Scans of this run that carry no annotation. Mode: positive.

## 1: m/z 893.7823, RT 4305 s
+++, >33%:
563.5770 611.5940
++, 8-33%:
313.2481 579.5784 591.6038 592.5963 593.5952 594.5968 605.5946 606.6028 651.5722 653.6017 875.8266
+, <8%:
580.5587 607.5872 619.6196 637.5167 876.8109

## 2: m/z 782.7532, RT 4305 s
+++, >33%:
184.0727
++, 8-33%:
146.9814 577.5142 599.4960
+, <8%:
112.1483 509.4585 537.4884 539.5537

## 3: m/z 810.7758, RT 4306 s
+++, >33%:
184.0727 537.4852
++, 8-33%:
523.4678 551.5007
+, <8%:
109.1003 264.2661 565.5134 630.6182

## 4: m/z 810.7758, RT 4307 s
+++, >33%:
536.5474 537.5292 564.5915 565.5844 793.8190
++, 8-33%:
509.5402 510.5638 511.5144 523.4757 535.5578 538.5455 539.5530 551.5436 563.5479 751.6176 792.0126 793.0721
+, <8%:
752.7674

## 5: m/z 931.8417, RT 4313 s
+++, >33%:
603.7167 604.6437 631.8130 632.6649 914.9284
+, <8%:
609.7205 631.0353 914.0214

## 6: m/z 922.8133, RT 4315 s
+++, >33%:
577.5752 905.9017
++, 8-33%:
637.5839 639.6088 651.6057 665.6100
+, <8%:
311.2336 623.5606 625.6364 865.7602 866.8660

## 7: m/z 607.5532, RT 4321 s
+++, >33%:
265.2334 266.2331 267.2281
++, 8-33%:
135.0424 149.0849 247.2395 248.2309 249.2669 268.2312 293.2703 294.2844 321.3173 322.2876 341.3209 342.3214 356.4153 532.6154 590.7330

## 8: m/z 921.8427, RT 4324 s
+++, >33%:
577.6265 579.6468 592.6937 593.7056 605.7064 621.6765 622.7578 639.7670 865.8885 903.2126 903.9516 905.0582
++, 8-33%:
311.3575 591.6598 620.7128 637.7357 861.9025 863.7641

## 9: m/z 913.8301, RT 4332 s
+++, >33%:
896.8821
++, 8-33%:
563.6303 564.6057 566.6235 567.6473 568.6321 614.6526 627.6308 628.6132 629.6319 896.0627
+, <8%:
613.6674 631.6684 640.6326 654.6323 655.6605 656.6673 657.6725

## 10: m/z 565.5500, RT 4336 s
+++, >33%:
253.3160 281.2561 291.3133 297.2718 309.3057 547.4953 548.4749
++, 8-33%:
137.0308 141.0231 155.0560 169.1112 183.1668 197.0726 225.2228 239.1444 263.2454 308.3459 325.3352

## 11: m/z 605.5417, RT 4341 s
+++, >33%:
265.2324 266.2251
++, 8-33%:
134.9963 247.2193 248.2334 267.2457 293.2770 321.3004 322.2948 341.3066 530.5569 531.5739
+, <8%:
137.0251 149.1201 151.0655 163.0495 339.3143 587.5706

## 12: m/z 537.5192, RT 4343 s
+++, >33%:
225.1733 281.1831 297.2387
++, 8-33%:
99.0677 113.0513 126.9995 141.0454 155.1441 169.1134 183.1693 239.1942 263.3218 309.3344
+, <8%:
123.0972 137.0527 257.2294 519.5454 520.3594

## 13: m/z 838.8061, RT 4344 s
+++, >33%:
564.7036 565.6328 821.9095
++, 8-33%:
537.5978 538.6072 539.6111 551.5010 563.7144 579.6273 820.7395
+, <8%:
553.6183 578.8529 592.8055 593.6509

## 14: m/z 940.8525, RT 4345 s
+++, >33%:
592.6555 923.8860
++, 8-33%:
591.5719 593.6336 640.6508 641.6397 655.6277 923.0836
+, <8%:
315.2670 607.6228 639.6472 653.5969 656.6501

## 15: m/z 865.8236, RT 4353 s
+++, >33%:
564.5674 565.6265 566.6802 578.5925 591.6519 592.6053 848.8456
++, 8-33%:
551.6586 552.6362 563.5660 577.5917 579.6685 580.6682 590.6022 593.6523 594.7228 606.7195 847.9481

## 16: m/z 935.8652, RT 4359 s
+++, >33%:
605.6410 606.6534 607.6552 608.6444 633.6731 634.6736 635.6899 636.6693 918.9182
++, 8-33%:
578.6220 579.6149 580.6091 604.6312 632.6628 660.7026 661.6989 662.6819 918.1038

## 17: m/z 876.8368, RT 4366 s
+++, >33%:
577.5842 603.6119
++, 8-33%:
859.8787
+, <8%:
563.6130 575.6151 605.6318

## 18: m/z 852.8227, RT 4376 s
+++, >33%:
551.5389 552.5281 553.5296 578.5566 579.5461
++, 8-33%:
577.5511 607.7293 793.6318 834.8285 835.8325
+, <8%:
550.6099 580.5772 794.7366

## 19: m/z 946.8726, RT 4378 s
+++, >33%:
577.5975 645.6730 647.6704 673.6607 929.8673 946.8629
++, 8-33%:
563.5868 589.6327 591.6254 603.6307 605.6293 617.6450 619.6510 631.6472 633.6609 659.6733 661.6721 675.6736

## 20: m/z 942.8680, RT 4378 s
+++, >33%:
942.8637
++, 8-33%:
95.0851 97.1004 97.9806 109.1004 111.1157 123.1163 127.1097 137.1333 164.9818 184.0916 211.7999 390.2616 401.0016 543.7542 760.7728 760.8594 855.3307

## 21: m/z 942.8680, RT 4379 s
+++, >33%:
925.8663
++, 8-33%:
593.7033 594.7064 595.6758 641.6741
+, <8%:
640.7007 669.7009

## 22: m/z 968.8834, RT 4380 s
+++, >33%:
620.7369 951.9976
++, 8-33%:
619.7377 621.7207 669.7625 951.2018
+, <8%:
668.7545

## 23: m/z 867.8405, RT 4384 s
+++, >33%:
198.8453 253.2577 311.0479 327.8655 340.0013 422.3652 513.3379 603.8978

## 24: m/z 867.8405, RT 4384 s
+++, >33%:
566.5956 567.6768 592.6937 593.6182 594.6564 849.8431 850.8576
++, 8-33%:
537.5910 565.6311 568.5990 579.5746 580.5695 807.8815
+, <8%:
564.6095 578.5750 591.6421 611.6431 848.6475

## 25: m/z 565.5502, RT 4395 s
+++, >33%:
253.2399 281.2219 291.3470 297.3214 309.2878 547.4987
++, 8-33%:
113.1103 127.0853 137.1032 141.0941 155.0963 169.2155 183.1641 197.1946 225.2507 239.2887 325.3566 548.5908

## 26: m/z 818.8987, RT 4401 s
+++, >33%:
818.9033
++, 8-33%:
506.5648 534.5959 562.6270 563.6308 590.6583 800.8934 801.8975
+, <8%:
268.2994 296.3306 324.3618 352.3930 507.5676 510.5595 535.5995 548.6120 566.6216 591.6616

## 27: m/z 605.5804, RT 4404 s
+++, >33%:
265.2547 587.4547
++, 8-33%:
135.0557 137.0186 149.1448 151.0694 165.1502 183.1311 239.2524 247.2299 266.2515 267.2454 293.2979 309.3160 321.3521 323.3423 349.4165 531.6780

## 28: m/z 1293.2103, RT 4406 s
+++, >33%:
1234.1992 1275.7661 1276.3730 1277.2802
++, 8-33%:
683.5983 708.6489 839.0795 1038.7560 1042.0211 1043.0295 1082.1218 1177.9978 1206.2430 1207.7600 1220.3252 1236.2775 1258.0453 1259.2354

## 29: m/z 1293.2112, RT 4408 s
+++, >33%:
1275.2881
++, 8-33%:
1203.9491 1233.1746 1234.3378 1247.4716 1257.3075 1276.2468
+, <8%:
891.6844 897.9628 963.9089 1019.7870 1039.7609 1041.8862 1215.4174 1231.7059 1249.3947 1250.3129 1277.8452

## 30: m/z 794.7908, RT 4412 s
+++, >33%:
353.4092 381.4385 409.4767 423.4807 451.5239 479.5573 507.5795
++, 8-33%:
325.3526 339.3868 367.4124 395.4575 437.4913 465.5272 493.5760
+, <8%:
521.6176 535.6117

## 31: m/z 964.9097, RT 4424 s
+++, >33%:
577.6354 578.6080 579.6117 606.6275 662.7256 663.7531 664.7206 665.7050 690.7609 691.7192
++, 8-33%:
605.6455 607.6450 661.7494 689.7697 947.9636
+, <8%:
634.6612 635.7029 947.0129

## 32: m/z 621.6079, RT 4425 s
+++, >33%:
141.1148 155.1122 183.2311 197.1713 211.2029 225.2630 239.2269 281.3237 309.3535 337.3953 338.4063 347.3951 363.3754 364.4357 365.4239 603.6766
++, 8-33%:
324.3359 391.4437

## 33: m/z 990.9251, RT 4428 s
+++, >33%:
604.6627 605.6558 689.7718 690.7510 691.7181
++, 8-33%:
578.6351 603.6601 606.6667 607.6669 688.8020 717.7995 973.9899
+, <8%:
577.6625 579.6287 663.7291 716.7641

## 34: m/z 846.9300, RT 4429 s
+++, >33%:
846.9335
++, 8-33%:
590.6585
+, <8%:
534.5958 535.5995 562.6270 591.6616 594.6533 828.9263 829.9284 830.9313

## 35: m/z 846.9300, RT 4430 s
+++, >33%:
590.8431 829.0497
++, 8-33%:
534.7405 830.0829

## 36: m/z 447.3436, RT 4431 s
+++, >33%:
141.0963 289.1116 307.1898
++, 8-33%:
85.0620 99.0515 148.9588
+, <8%:
429.4054

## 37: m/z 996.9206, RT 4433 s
+++, >33%:
95.9552 108.0613 213.0473 220.9947 226.7989 239.8588 449.0852 618.4845 884.0469 969.3608 978.1140 979.0532

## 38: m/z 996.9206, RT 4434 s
+++, >33%:
647.6790 979.1174 979.9399
++, 8-33%:
627.6684 649.6874 650.6640 651.6462 723.7723 739.7703 938.9496
+, <8%:
479.5357 628.5908 629.5953 697.8531 713.6310 714.6611 738.7071 936.6533

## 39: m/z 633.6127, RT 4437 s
+++, >33%:
359.3982 377.3509 615.5823
++, 8-33%:
135.0268 233.2068 239.1915 247.1501 265.0904 275.1858 293.3216 295.2325 321.3597 349.3629 373.4121 391.4356 405.4013 559.4743 616.5007

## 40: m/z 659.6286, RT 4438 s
+++, >33%:
359.4133 377.3951 391.4055 641.6536
++, 8-33%:
219.2469 233.2383 247.1753 261.1556 265.3124 293.3306 321.3623 323.3968 363.3858 373.4102 405.4720 585.7000 599.6555 642.6116

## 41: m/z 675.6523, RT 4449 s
+++, >33%:
373.3817 374.3700 391.3912 392.4095
++, 8-33%:
375.4335 393.3893 657.6697
+, <8%:
149.0013 151.0424 219.1911 233.1686 247.2437 261.2965 307.2425 324.2599 401.4460 419.4283 656.8194

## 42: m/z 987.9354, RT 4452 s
+++, >33%:
604.5758 687.8299 688.6880 970.0038 970.9978
++, 8-33%:
603.6492 632.8138 660.7281 686.1127 686.7722 690.8077 925.8820 927.9196
+, <8%:
273.2101 662.5519 689.4976 952.1152 955.9290

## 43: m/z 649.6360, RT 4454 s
+++, >33%:
374.3960 375.3928 391.4151 392.4000 393.4073
++, 8-33%:
141.0475 169.0495 183.0981 197.1654 211.1489 225.2319 239.2401 253.2660 267.2256 297.2776 365.4263 373.3883 631.6057

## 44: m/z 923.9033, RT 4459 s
+++, >33%:
578.6151 649.6351 650.7371 905.8451 906.9227
++, 8-33%:
577.6733 593.6750 622.7382 623.7715 624.7352 639.6699 648.7072 677.8068 678.7317 754.7641 863.7330 864.8504 865.9437

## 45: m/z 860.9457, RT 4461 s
+++, >33%:
184.0726
++, 8-33%:
185.0762 860.9521
+, <8%:
186.0768

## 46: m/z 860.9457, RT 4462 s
+++, >33%:
843.9197
++, 8-33%:
184.0229 842.8988
+, <8%:
185.0807 370.4500 603.7236 841.9551

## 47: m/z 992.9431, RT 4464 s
+++, >33%:
578.6469 579.6453 606.6699 607.6620 690.7693 691.7668 692.7717 693.7448 718.7935 719.7844
++, 8-33%:
577.6647 605.6788 689.7411 976.0037
+, <8%:
663.7811 664.8217 665.7722 717.8020

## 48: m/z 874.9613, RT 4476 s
+++, >33%:
874.9630
++, 8-33%:
562.6257 590.6570 618.6885 856.9533
+, <8%:
184.0725 296.3299 324.3607 352.3922 548.6125 563.6281 566.6201 594.6511 604.6750 619.6926 622.6834 646.7197 857.9586

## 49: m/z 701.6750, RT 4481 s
+++, >33%:
373.4437 391.4445 401.4518 419.4856
++, 8-33%:
219.2271 247.2243 289.2997 307.3493 345.3920 363.4194 683.7851
+, <8%:
233.1967 275.2548 293.2701 321.3989 349.4195 351.3755 684.7034

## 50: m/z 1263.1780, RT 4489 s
+++, >33%:
1245.4781 1246.2200
++, 8-33%:
817.8246 1244.4067
+, <8%:
341.3292 409.3268 461.5358 599.6360 613.5950 619.6292 750.0117 954.0328 959.9633 1054.0946 1122.0398 1203.2751 1204.2605 1227.3695

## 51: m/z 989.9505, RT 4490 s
+++, >33%:
606.7563 689.8102 690.8519 973.0690
++, 8-33%:
577.6799 578.6287 603.7117 604.6831 605.7617 662.7114 687.7135 688.8958 692.8071 716.0940 716.9803 929.8763 972.0332
+, <8%:
661.7900

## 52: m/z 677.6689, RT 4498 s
+++, >33%:
95.0850 97.1003 109.1009 111.1160 112.1198 401.0000
++, 8-33%:
123.1167 123.8671 134.0050 136.0273 171.1441 231.0413 429.0483 473.1325 485.2902 645.3368

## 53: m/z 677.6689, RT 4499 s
+++, >33%:
659.6382 660.6783 661.5140
++, 8-33%:
197.1491 281.2188 395.4473 447.3958 547.4849 603.5615 615.6310 617.5190 618.4941 619.5303 621.5703 622.6633 641.5511
+, <8%:
501.9506 642.4971

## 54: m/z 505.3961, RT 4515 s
+++, >33%:
487.4384 488.3869
++, 8-33%:
445.3893 447.2644 469.5540 496.8753
+, <8%:
411.3923 417.4699 429.4730 431.4465 443.5204 444.3349 446.2585 459.4828 461.4596 463.5331 489.3494 497.5383

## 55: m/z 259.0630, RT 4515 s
+++, >33%:
259.0641
++, 8-33%:
217.0172
+, <8%:
114.9130 116.9670 121.0276 150.0960 156.9600 161.1311 196.9516 199.1216 207.9654 213.1645 217.1195 218.9827 223.8527 241.1555 250.7240

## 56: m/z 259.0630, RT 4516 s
+++, >33%:
199.2264 217.1478 241.1363
++, 8-33%:
156.9180 185.1481 201.1264 203.2284 215.1310 216.1537 231.2169 240.2032 242.1736
+, <8%:
111.0222 163.1777 175.1348 187.0580 200.1328 223.1936

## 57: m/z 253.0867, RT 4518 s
+++, >33%:
192.9695 195.0161 211.0571 235.1732
++, 8-33%:
58.9978 138.0724 169.0270 178.2214 196.1511 217.2618 236.1922
+, <8%:
150.9727 153.0791 165.1361 179.1139 194.1664 207.1610

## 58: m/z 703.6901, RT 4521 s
+++, >33%:
183.9818 364.2893 365.3068 685.6588
++, 8-33%:
253.2446 335.3056 339.3135 340.3629 351.2745 375.4024 391.4438 393.4425 401.4495 419.4498 643.5715 644.6168 645.6320 686.5756

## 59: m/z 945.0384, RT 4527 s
+++, >33%:
927.0063 927.9644
++, 8-33%:
782.5983
+, <8%:
645.6661 783.6882 884.9146 885.8827 908.8516 926.0662

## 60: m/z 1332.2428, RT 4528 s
+++, >33%:
1315.2321
+, <8%:
341.1187 483.5193 1159.2257 1233.1438

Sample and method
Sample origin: Homo sapiens
Instrument: LTQ Orbitrap Velos
Preparation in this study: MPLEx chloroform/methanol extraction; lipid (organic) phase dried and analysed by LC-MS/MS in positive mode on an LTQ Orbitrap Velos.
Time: 24 hours
Treatment: icMERS-CoV infection
Material: Calu-3 2B4 cells
Method: lipidomics, positive mode
Data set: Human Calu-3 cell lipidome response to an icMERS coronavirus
